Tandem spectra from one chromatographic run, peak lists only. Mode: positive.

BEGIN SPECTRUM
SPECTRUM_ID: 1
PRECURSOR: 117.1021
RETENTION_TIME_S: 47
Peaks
74.952 [8]
77.965 [6]
80.040 [8]
82.013 [14]
89.032 [9]
99.039 [8]
100.025 [8]
100.073 [7]
101.035 [9]
117.102 [100]
END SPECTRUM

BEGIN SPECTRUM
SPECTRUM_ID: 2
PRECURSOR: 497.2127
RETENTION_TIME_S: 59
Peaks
141.091 [5]
142.093 [5]
158.040 [4]
183.100 [9]
185.080 [16]
187.097 [5]
193.082 [5]
214.992 [5]
224.081 [4]
225.108 [5]
229.083 [5]
230.117 [4]
240.095 [4]
257.054 [5]
263.068 [5]
267.168 [5]
286.137 [4]
294.203 [4]
337.105 [100]
338.110 [33]
340.110 [4]
347.128 [5]
359.081 [4]
365.138 [27]
366.139 [15]
377.150 [5]
400.063 [5]
417.139 [5]
END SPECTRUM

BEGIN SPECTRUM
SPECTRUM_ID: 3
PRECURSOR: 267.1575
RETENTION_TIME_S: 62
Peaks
111.116 [32]
132.101 [31]
133.103 [28]
135.104 [18]
137.126 [17]
143.074 [13]
157.045 [22]
157.080 [15]
164.982 [37]
173.097 [27]
180.089 [21]
183.094 [21]
189.054 [21]
191.110 [16]
191.877 [10]
209.115 [24]
211.113 [23]
215.085 [14]
223.029 [26]
231.140 [34]
233.021 [20]
233.100 [25]
233.227 [19]
249.146 [28]
261.041 [20]
265.145 [26]
267.160 [100]
END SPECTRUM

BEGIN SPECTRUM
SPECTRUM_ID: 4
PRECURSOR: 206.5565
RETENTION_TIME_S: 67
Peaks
79.086 [5]
82.994 [46]
101.059 [67]
105.032 [100]
117.090 [47]
123.047 [40]
129.050 [42]
139.074 [47]
147.053 [35]
149.107 [52]
151.072 [56]
161.023 [38]
171.071 [35]
187.099 [38]
189.133 [28]
196.077 [5]
197.012 [81]
199.075 [49]
204.053 [62]
END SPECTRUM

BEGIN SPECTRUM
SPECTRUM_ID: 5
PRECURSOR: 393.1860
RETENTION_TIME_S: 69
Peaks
111.105 [19]
133.094 [14]
136.083 [16]
157.085 [16]
167.072 [20]
183.095 [32]
185.055 [14]
190.983 [15]
193.090 [17]
195.065 [19]
197.052 [21]
215.091 [16]
231.061 [22]
231.091 [19]
233.078 [100]
233.112 [31]
234.079 [32]
257.095 [22]
261.101 [32]
263.084 [19]
279.123 [18]
286.046 [15]
289.100 [14]
335.079 [18]
337.102 [17]
341.286 [17]
377.161 [19]
391.238 [17]
END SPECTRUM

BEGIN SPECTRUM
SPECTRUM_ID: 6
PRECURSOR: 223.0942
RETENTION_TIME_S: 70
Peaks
88.114 [16]
89.059 [20]
95.091 [21]
99.079 [29]
116.056 [26]
120.080 [17]
123.138 [7]
125.057 [21]
130.032 [25]
131.079 [19]
151.089 [21]
159.970 [23]
163.060 [19]
165.107 [17]
166.087 [23]
177.956 [15]
182.047 [14]
187.078 [23]
189.125 [11]
204.135 [16]
205.057 [24]
205.099 [12]
206.080 [15]
206.126 [12]
207.068 [17]
207.999 [22]
212.936 [18]
223.095 [100]
END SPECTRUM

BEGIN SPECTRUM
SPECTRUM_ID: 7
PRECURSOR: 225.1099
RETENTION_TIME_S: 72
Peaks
90.050 [71]
99.089 [60]
109.068 [72]
109.101 [52]
123.082 [63]
127.109 [54]
131.973 [50]
135.083 [96]
141.091 [74]
149.024 [48]
151.111 [55]
159.966 [56]
165.056 [100]
165.087 [55]
167.088 [50]
167.106 [54]
179.066 [62]
182.071 [49]
183.067 [54]
184.032 [77]
205.082 [87]
207.139 [94]
209.050 [57]
209.150 [60]
214.098 [60]
220.111 [56]
221.094 [56]
225.113 [96]
END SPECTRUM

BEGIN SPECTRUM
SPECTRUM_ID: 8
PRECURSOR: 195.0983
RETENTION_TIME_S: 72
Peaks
89.057 [41]
97.061 [41]
98.062 [38]
103.037 [86]
107.084 [37]
121.099 [51]
123.160 [17]
124.022 [37]
125.058 [37]
125.948 [5]
129.032 [37]
133.083 [41]
135.111 [48]
136.074 [59]
149.101 [59]
152.819 [9]
154.085 [45]
159.072 [41]
163.081 [36]
167.039 [49]
176.971 [33]
177.134 [43]
179.091 [81]
179.191 [18]
180.089 [60]
195.097 [100]
END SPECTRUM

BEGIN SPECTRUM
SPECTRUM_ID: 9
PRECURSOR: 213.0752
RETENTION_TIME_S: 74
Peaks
105.034 [16]
106.037 [42]
106.058 [18]
107.088 [16]
125.067 [24]
131.927 [17]
135.076 [19]
149.061 [20]
149.158 [11]
150.064 [100]
151.036 [32]
151.113 [17]
159.079 [20]
160.995 [19]
162.031 [17]
165.050 [42]
167.081 [16]
176.115 [20]
177.053 [18]
178.059 [20]
178.984 [18]
194.023 [17]
194.133 [17]
195.071 [19]
195.097 [19]
195.129 [20]
197.117 [11]
213.072 [62]
END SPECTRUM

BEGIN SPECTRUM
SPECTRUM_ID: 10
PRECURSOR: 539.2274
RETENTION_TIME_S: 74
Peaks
77.057 [15]
105.032 [12]
149.063 [15]
161.056 [18]
181.080 [13]
183.113 [12]
201.071 [12]
211.084 [15]
225.110 [42]
227.114 [13]
249.064 [12]
251.129 [15]
272.796 [12]
274.098 [11]
315.126 [11]
331.078 [19]
332.153 [15]
337.104 [100]
338.110 [21]
345.841 [14]
365.133 [25]
365.198 [11]
366.141 [11]
377.111 [11]
379.090 [14]
405.149 [12]
425.303 [14]
523.174 [11]
END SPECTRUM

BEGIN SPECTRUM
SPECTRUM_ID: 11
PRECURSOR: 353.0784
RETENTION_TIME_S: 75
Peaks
140.000 [39]
152.124 [38]
157.078 [49]
180.006 [35]
181.088 [52]
183.062 [36]
183.099 [41]
191.066 [36]
193.046 [33]
195.062 [39]
196.116 [55]
197.008 [44]
197.094 [35]
223.088 [36]
225.115 [32]
230.023 [39]
256.796 [33]
274.095 [34]
275.103 [33]
279.107 [50]
303.187 [44]
312.991 [31]
323.140 [44]
327.115 [32]
334.174 [42]
350.939 [33]
351.182 [37]
351.210 [100]
END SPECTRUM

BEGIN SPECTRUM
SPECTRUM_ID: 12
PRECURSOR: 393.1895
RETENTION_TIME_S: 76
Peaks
103.051 [7]
150.026 [10]
157.085 [9]
169.051 [7]
181.085 [9]
183.101 [22]
222.121 [11]
223.055 [8]
223.089 [8]
226.064 [7]
233.077 [100]
233.108 [7]
234.020 [9]
234.081 [14]
234.108 [8]
235.058 [8]
237.076 [8]
237.108 [7]
251.025 [10]
261.113 [10]
271.088 [7]
279.067 [8]
285.026 [7]
297.108 [9]
304.177 [8]
327.176 [8]
329.178 [10]
359.235 [11]
END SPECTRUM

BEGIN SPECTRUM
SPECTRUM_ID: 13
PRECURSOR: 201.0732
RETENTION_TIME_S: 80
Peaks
89.074 [23]
99.047 [15]
107.049 [19]
108.090 [23]
127.075 [14]
133.012 [18]
133.990 [19]
137.135 [12]
141.088 [20]
149.065 [18]
152.002 [21]
154.016 [12]
154.183 [10]
156.072 [15]
157.050 [23]
158.966 [15]
167.003 [15]
167.068 [30]
169.013 [15]
170.074 [21]
176.976 [13]
180.009 [22]
180.067 [2]
182.954 [17]
183.099 [19]
185.114 [19]
201.075 [100]
END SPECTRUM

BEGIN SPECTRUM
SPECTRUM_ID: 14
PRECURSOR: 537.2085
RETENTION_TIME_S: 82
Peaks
149.059 [15]
183.099 [14]
185.077 [16]
217.075 [22]
225.108 [26]
226.121 [19]
241.003 [24]
253.067 [17]
265.009 [16]
283.029 [18]
295.162 [15]
297.242 [15]
325.234 [17]
337.104 [100]
338.105 [25]
339.113 [14]
340.105 [14]
340.156 [16]
346.133 [14]
350.019 [15]
365.136 [33]
369.115 [58]
370.998 [18]
371.104 [15]
381.144 [24]
389.014 [28]
397.103 [16]
481.302 [14]
END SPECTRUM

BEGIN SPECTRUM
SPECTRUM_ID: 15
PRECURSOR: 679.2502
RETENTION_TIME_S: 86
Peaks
145.903 [4]
149.080 [4]
150.062 [4]
194.197 [6]
219.051 [5]
247.172 [4]
273.200 [4]
326.806 [5]
326.986 [4]
327.076 [4]
333.085 [4]
337.104 [60]
337.143 [7]
339.116 [7]
340.109 [4]
347.069 [4]
350.094 [4]
353.390 [5]
365.098 [5]
365.137 [100]
366.139 [27]
372.114 [5]
389.099 [4]
414.137 [4]
423.191 [4]
428.075 [5]
485.301 [4]
517.144 [4]
END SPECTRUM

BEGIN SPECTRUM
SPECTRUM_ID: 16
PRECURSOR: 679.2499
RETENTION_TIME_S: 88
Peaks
123.084 [4]
132.105 [3]
149.063 [3]
164.077 [4]
167.068 [4]
207.057 [4]
241.041 [6]
243.098 [4]
249.044 [4]
253.756 [4]
263.070 [4]
280.226 [6]
297.210 [4]
336.204 [3]
337.105 [56]
338.106 [5]
339.109 [4]
349.110 [8]
363.173 [5]
364.680 [3]
365.136 [100]
365.183 [4]
366.137 [25]
367.140 [4]
369.109 [6]
371.074 [4]
519.098 [4]
520.111 [5]
END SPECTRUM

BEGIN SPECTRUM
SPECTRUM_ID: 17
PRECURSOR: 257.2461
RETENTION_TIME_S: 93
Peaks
88.106 [41]
90.063 [30]
101.053 [40]
105.033 [28]
105.047 [36]
111.042 [39]
133.087 [32]
143.105 [32]
153.086 [29]
155.073 [42]
157.087 [45]
161.059 [37]
163.074 [100]
181.053 [32]
183.102 [28]
193.088 [28]
195.174 [34]
196.147 [47]
200.033 [49]
201.094 [32]
203.027 [29]
209.116 [32]
223.138 [41]
231.028 [29]
239.130 [34]
240.129 [30]
241.069 [37]
257.248 [89]
END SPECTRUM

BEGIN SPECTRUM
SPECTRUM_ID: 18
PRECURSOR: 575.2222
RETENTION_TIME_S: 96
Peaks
77.921 [15]
98.962 [25]
162.920 [15]
169.015 [17]
197.013 [15]
219.062 [14]
223.070 [14]
225.069 [18]
233.076 [20]
245.039 [16]
251.028 [16]
259.091 [18]
261.106 [54]
262.116 [15]
262.169 [14]
265.137 [29]
311.098 [23]
327.025 [25]
337.109 [97]
338.112 [30]
351.214 [19]
365.095 [16]
365.133 [100]
366.136 [68]
380.070 [16]
386.139 [19]
389.164 [14]
453.945 [15]
END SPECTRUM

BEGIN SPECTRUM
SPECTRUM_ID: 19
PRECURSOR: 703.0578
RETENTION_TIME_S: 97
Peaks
105.028 [34]
163.072 [75]
190.050 [44]
204.978 [36]
206.986 [35]
209.078 [35]
213.014 [37]
219.074 [42]
222.991 [39]
239.126 [33]
241.002 [35]
242.999 [41]
270.068 [37]
271.835 [33]
279.007 [34]
343.144 [37]
361.189 [41]
365.143 [50]
369.117 [36]
380.771 [32]
386.049 [34]
389.017 [100]
390.012 [41]
407.067 [51]
473.065 [37]
501.154 [43]
523.168 [39]
537.041 [44]
END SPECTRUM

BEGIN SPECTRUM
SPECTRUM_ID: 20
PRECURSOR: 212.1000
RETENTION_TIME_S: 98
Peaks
91.053 [5]
101.059 [6]
101.912 [6]
105.033 [41]
107.045 [6]
123.082 [5]
131.095 [5]
137.902 [5]
138.131 [7]
140.044 [6]
140.949 [6]
149.026 [9]
149.060 [100]
150.063 [22]
151.059 [6]
153.095 [4]
155.073 [6]
160.993 [5]
163.037 [5]
165.064 [5]
165.087 [6]
166.089 [6]
191.076 [7]
193.052 [5]
193.122 [15]
193.159 [5]
195.101 [9]
195.126 [10]
END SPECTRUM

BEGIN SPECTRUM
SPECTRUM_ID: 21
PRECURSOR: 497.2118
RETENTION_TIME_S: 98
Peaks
105.034 [7]
119.091 [8]
155.105 [10]
167.069 [15]
171.058 [12]
179.066 [9]
185.080 [17]
186.083 [8]
194.053 [8]
197.116 [8]
199.030 [7]
214.104 [7]
218.148 [9]
218.994 [9]
227.096 [17]
233.084 [7]
261.121 [9]
263.096 [8]
283.152 [7]
285.109 [9]
292.157 [8]
298.195 [7]
337.104 [100]
338.104 [14]
339.108 [7]
357.113 [9]
365.130 [9]
381.070 [8]
END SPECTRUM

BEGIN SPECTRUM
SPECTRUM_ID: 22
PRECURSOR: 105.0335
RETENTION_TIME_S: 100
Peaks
87.180 [10]
105.033 [100]
END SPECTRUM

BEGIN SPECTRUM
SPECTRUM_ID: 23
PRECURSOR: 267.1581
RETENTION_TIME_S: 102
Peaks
89.880 [21]
97.063 [16]
103.049 [15]
107.088 [18]
132.103 [25]
141.091 [34]
149.024 [49]
154.131 [16]
167.072 [18]
169.085 [20]
169.106 [15]
175.056 [15]
178.999 [17]
179.031 [19]
183.110 [18]
191.106 [21]
196.071 [19]
199.165 [15]
205.114 [17]
211.130 [15]
231.138 [15]
241.060 [16]
244.993 [16]
248.976 [15]
249.068 [21]
251.163 [16]
256.987 [16]
267.157 [100]
END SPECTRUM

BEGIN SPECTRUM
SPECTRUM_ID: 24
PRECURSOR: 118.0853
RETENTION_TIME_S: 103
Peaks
89.963 [17]
118.087 [100]
END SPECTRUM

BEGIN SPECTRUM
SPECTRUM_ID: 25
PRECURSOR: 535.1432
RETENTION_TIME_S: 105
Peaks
140.112 [12]
155.995 [12]
179.968 [11]
183.101 [12]
197.035 [10]
204.982 [19]
210.997 [10]
215.027 [10]
237.230 [10]
241.000 [19]
250.999 [11]
259.011 [14]
283.075 [10]
322.133 [10]
327.136 [10]
337.105 [100]
349.105 [12]
365.138 [14]
366.150 [11]
368.075 [13]
369.119 [59]
370.116 [13]
371.015 [13]
371.119 [22]
382.145 [11]
387.047 [19]
389.022 [23]
417.967 [10]
END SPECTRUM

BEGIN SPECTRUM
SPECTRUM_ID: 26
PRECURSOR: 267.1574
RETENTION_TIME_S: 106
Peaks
81.071 [50]
99.045 [53]
102.091 [54]
103.035 [52]
122.059 [50]
139.037 [47]
149.025 [91]
165.008 [45]
168.032 [75]
171.113 [61]
175.030 [46]
178.056 [46]
181.061 [45]
189.131 [45]
193.104 [50]
204.013 [51]
209.110 [51]
213.947 [53]
215.091 [58]
221.103 [53]
222.124 [58]
225.022 [52]
230.023 [64]
241.004 [58]
249.135 [45]
251.122 [50]
251.185 [46]
267.161 [100]
END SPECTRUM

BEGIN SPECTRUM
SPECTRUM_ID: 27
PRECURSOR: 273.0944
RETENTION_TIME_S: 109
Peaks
101.105 [20]
105.032 [24]
109.101 [27]
125.098 [23]
130.854 [18]
147.084 [19]
149.019 [21]
149.039 [20]
151.008 [19]
155.108 [23]
163.037 [20]
163.075 [40]
167.049 [21]
168.974 [23]
177.090 [18]
185.060 [21]
197.005 [24]
198.039 [23]
210.011 [25]
213.081 [23]
221.118 [20]
229.032 [18]
239.132 [22]
239.152 [19]
247.053 [24]
255.009 [18]
271.118 [19]
273.091 [100]
END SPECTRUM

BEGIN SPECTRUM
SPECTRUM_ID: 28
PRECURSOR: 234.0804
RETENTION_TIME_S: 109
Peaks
86.097 [15]
95.047 [15]
104.075 [22]
107.087 [19]
148.925 [20]
149.060 [17]
151.077 [18]
157.053 [20]
159.074 [18]
171.076 [17]
181.080 [16]
181.099 [22]
182.092 [17]
189.046 [17]
193.995 [21]
197.119 [15]
199.096 [16]
203.000 [23]
206.097 [15]
211.058 [17]
212.035 [21]
216.133 [16]
217.104 [31]
217.987 [15]
218.839 [18]
224.075 [16]
229.939 [22]
234.080 [100]
END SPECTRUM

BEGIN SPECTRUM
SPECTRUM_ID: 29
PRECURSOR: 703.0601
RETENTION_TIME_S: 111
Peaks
160.992 [13]
163.017 [15]
163.074 [14]
178.999 [12]
197.008 [22]
204.981 [18]
222.991 [36]
227.180 [12]
229.105 [11]
241.004 [51]
241.051 [13]
259.008 [17]
268.034 [11]
315.034 [12]
343.159 [20]
371.009 [52]
371.079 [12]
372.030 [14]
383.089 [14]
387.766 [14]
389.017 [100]
390.025 [21]
393.002 [13]
501.156 [22]
535.117 [13]
535.220 [12]
537.037 [53]
538.035 [19]
END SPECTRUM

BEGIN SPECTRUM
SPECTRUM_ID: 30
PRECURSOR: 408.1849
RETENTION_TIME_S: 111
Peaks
133.028 [51]
164.095 [42]
165.089 [40]
167.070 [72]
179.031 [42]
189.010 [51]
209.078 [42]
211.095 [39]
223.103 [47]
225.067 [44]
229.109 [75]
233.045 [39]
234.199 [44]
240.061 [100]
240.138 [42]
241.062 [71]
241.103 [42]
241.110 [42]
241.168 [54]
242.074 [44]
242.145 [67]
243.213 [52]
244.088 [40]
245.133 [39]
266.097 [38]
345.135 [57]
365.127 [46]
369.122 [46]
END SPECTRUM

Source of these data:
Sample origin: Homo sapiens
Instrument: maXis
Preparation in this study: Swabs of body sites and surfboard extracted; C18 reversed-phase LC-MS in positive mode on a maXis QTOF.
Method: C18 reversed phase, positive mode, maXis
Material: skin swab: Foot
Dataset: Surferbiome Ireland
